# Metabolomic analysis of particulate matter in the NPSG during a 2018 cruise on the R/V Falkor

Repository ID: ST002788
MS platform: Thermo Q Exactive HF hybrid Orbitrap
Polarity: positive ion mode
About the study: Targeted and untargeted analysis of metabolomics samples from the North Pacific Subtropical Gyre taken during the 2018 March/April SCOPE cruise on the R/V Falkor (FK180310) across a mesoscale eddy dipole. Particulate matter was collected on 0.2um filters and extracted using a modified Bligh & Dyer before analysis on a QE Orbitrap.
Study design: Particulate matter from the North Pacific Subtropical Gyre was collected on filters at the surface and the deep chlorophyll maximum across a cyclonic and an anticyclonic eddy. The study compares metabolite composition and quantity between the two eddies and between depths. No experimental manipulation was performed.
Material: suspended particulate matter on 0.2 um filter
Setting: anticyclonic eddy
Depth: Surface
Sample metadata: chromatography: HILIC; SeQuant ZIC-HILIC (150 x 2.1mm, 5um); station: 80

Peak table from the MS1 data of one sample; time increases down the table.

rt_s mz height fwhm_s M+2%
573 144.004 9.7e4 19 -
573 101.978 9.6e4 18 -
573 216.963 9.4e4 6 -
573 210.076 9.1e4 9 -
573 218.960 8.5e4 6 -
573 234.974 5.4e4 7 -
573 154.123 4.9e4 215 -
573 136.105 3.8e4 23 -
574 242.987 7.2e4 9 -
574 217.008 5.7e4 6 -
574 216.972 4.1e4 5 -
575 220.118 1.5e5 32 -
575 218.139 1.3e5 57 -
575 242.021 1.3e5 9 -
575 148.043 1.2e5 10 -
575 214.975 1.0e5 6 -
575 234.097 5.9e4 9 -
575 139.973 5.6e4 5 -
575 249.185 4.0e4 8 -
575 168.026 3.2e4 5 -
575 241.019 1.7e5 198 -
575 124.038 1.6e5 202 -
575 227.018 1.3e5 199 -
575 201.039 1.3e5 199 -
575 271.008 8.7e4 28 -
575 197.096 8.6e4 12 -
575 132.066 6.6e4 28 -
575 143.011 5.2e4 9 -
575 194.078 4.8e4 9 -
575 192.087 4.8e4 5 -
575 226.108 4.7e4 16 -
575 418.244 4.7e4 8 -
575 173.117 4.5e4 12 -
575 166.144 3.7e4 23 -
575 190.957 3.6e4 5 -
576 227.092 4.4e4 15 -
576 240.998 4.3e4 8 -
576 360.202 4.3e4 9 -
576 192.102 4.2e4 13 -
576 223.987 3.6e4 6 -
577 110.072 1.9e5 54 -
577 173.081 6.6e4 90 -
577 396.970 6.2e4 28 -
577 242.139 5.8e4 203 -
577 117.091 5.0e4 24 -
577 280.139 4.6e4 14 -
577 394.244 4.6e4 10 -
577 253.180 4.4e4 16 -
577 143.107 4.3e4 6 -
577 498.951 4.2e4 10 -
577 335.189 4.1e4 8 -
577 299.186 3.5e4 7 -
578 126.041 1.7e5 202 -
578 165.051 1.6e5 104 -
578 185.081 1.3e5 211 -
578 200.042 9.5e4 201 -
578 211.097 8.8e4 84 -
578 292.139 6.1e4 181 -
578 214.108 5.5e4 39 -
578 147.117 5.2e4 29 -
578 185.026 5.0e4 42 -
578 214.144 4.1e4 12 -
578 279.002 3.8e4 9 -
578 96.045 3.6e4 6 -
579 269.011 2.1e5 199 -
579 316.212 5.8e4 219 -
579 188.092 5.7e4 23 -
579 195.069 4.9e4 6 -
579 280.176 4.7e4 10 -
579 83.018 4.2e4 14 -
579 207.073 3.5e4 9 -
580 95.050 7.3e4 16 -
581 142.002 7.9e4 198 -
581 97.040 3.4e4 6 -
582 130.047 1.7e5 15 -
582 211.044 1.6e5 16 -
582 111.044 1.5e5 483 -
582 81.071 9.0e4 515 -
582 129.091 8.7e4 208 -
582 232.118 6.5e4 59 -
582 437.997 5.1e4 11 -
582 257.102 5.1e4 23 -
582 315.180 5.0e4 23 -
582 352.981 4.9e4 20 -
582 209.154 4.5e4 13 -
582 285.133 4.3e4 11 -
582 136.076 4.2e4 18 -
582 102.128 4.1e4 25 -
582 185.154 4.0e4 7 -
582 304.212 3.9e4 7 -
583 264.144 1.1e5 181 -
583 167.068 9.4e4 118 -
583 250.111 9.2e4 13 -
583 110.027 3.7e4 10 -
584 288.181 1.0e5 406 -
584 143.055 5.5e4 25 -
585 166.071 1.3e5 201 -
585 140.047 4.8e4 7 -
585 149.060 4.6e4 65 -
585 196.097 4.6e4 16 -
585 106.087 1.1e5 157 -
585 246.170 1.1e5 211 -
585 203.092 6.9e4 47 -
585 226.180 5.9e4 206 -
585 223.097 5.7e4 28 -
585 177.091 5.6e4 354 -
586 146.093 2.2e5 9 -
586 99.056 2.1e5 8 -
586 125.071 2.0e5 74 -
586 140.082 1.9e5 5 -
586 148.106 1.5e5 56 -
586 69.045 1.5e5 37 -
586 138.055 1.3e5 5 -
586 103.051 1.3e5 5 -
586 111.056 1.2e5 121 -
586 129.066 1.2e5 6 -
586 125.108 1.1e5 28 -
586 100.087 1.1e5 5 -
586 122.072 1.1e5 6 -
586 117.103 9.9e4 6 -
586 230.139 9.7e4 196 -
586 60.058 8.9e4 60 -
586 84.056 8.9e4 33 -
586 166.086 8.7e4 47 -
586 112.051 8.6e4 31 -
586 152.082 8.3e4 11 -
586 160.097 8.3e4 45 -
586 88.051 7.9e4 21 -
586 210.160 7.5e4 60 -
586 165.114 7.3e4 89 -
586 166.098 7.2e4 57 -
586 228.123 7.1e4 92 -
586 225.208 6.3e4 425 -
586 241.004 5.9e4 21 -
586 297.170 5.0e4 57 -
586 90.092 4.7e4 21 -
586 247.167 4.3e4 7 -
587 226.021 1.3e5 182 -
587 244.155 9.6e4 388 -
587 153.128 5.5e4 208 -
587 149.133 4.7e4 30 -
587 228.131 4.2e4 13 -
587 175.112 3.8e4 7 -
587 313.144 3.7e4 7 -
588 172.116 3.8e4 15 -
589 269.175 6.8e4 271 -
589 246.134 6.3e4 206 -
589 374.218 5.1e4 35 -
589 390.249 4.4e4 12 -
589 318.155 4.3e4 5 -
589 289.165 3.8e4 8 -
590 155.107 2.0e5 576 -
590 248.149 1.7e5 217 -
590 250.129 1.0e5 134 -
590 192.069 9.8e4 13 -
590 148.074 6.7e4 13 -
590 94.066 6.4e4 452 -
590 163.076 6.4e4 480 -
590 229.107 6.2e4 114 -
590 122.547 4.9e4 19 -
590 357.191 4.6e4 7 -
590 143.011 4.6e4 20 -
590 183.113 4.1e4 9 -
591 171.102 2.3e5 596 -
591 290.160 2.0e5 347 -
591 210.072 1.6e5 12 -
591 124.084 1.6e5 483 -
591 276.144 1.4e5 208 -
591 193.123 1.4e5 464 -
591 181.086 1.2e5 356 -
591 348.202 1.1e5 207 -
591 167.071 1.0e5 102 -
591 187.097 8.7e4 209 -
591 283.154 8.1e4 141 -
591 102.055 7.3e4 24 -
591 302.160 7.1e4 210 -
591 83.050 5.9e4 206 -
591 128.071 5.9e4 207 -
591 266.160 5.4e4 175 -
591 108.081 5.3e4 66 -
591 192.102 4.7e4 24 -
591 187.144 4.3e4 25 -
591 327.180 3.8e4 5 -
592 171.077 1.4e5 13 -
592 137.060 5.9e4 81 -
592 325.202 4.9e4 85 -
592 253.180 4.8e4 10 -
593 226.108 4.2e4 22 -
593 280.139 4.1e4 8 -
593 422.239 4.0e4 10 -
593 304.212 4.0e4 7 -
594 93.070 1.3e5 209 -
594 269.087 9.2e4 13 -
594 280.176 5.6e4 162 -
594 113.097 5.5e4 211 -
594 285.133 4.9e4 18 -
594 337.205 4.5e4 6 -
594 226.144 4.0e4 18 -
594 432.259 3.9e4 6 -
595 278.160 2.2e5 207 -
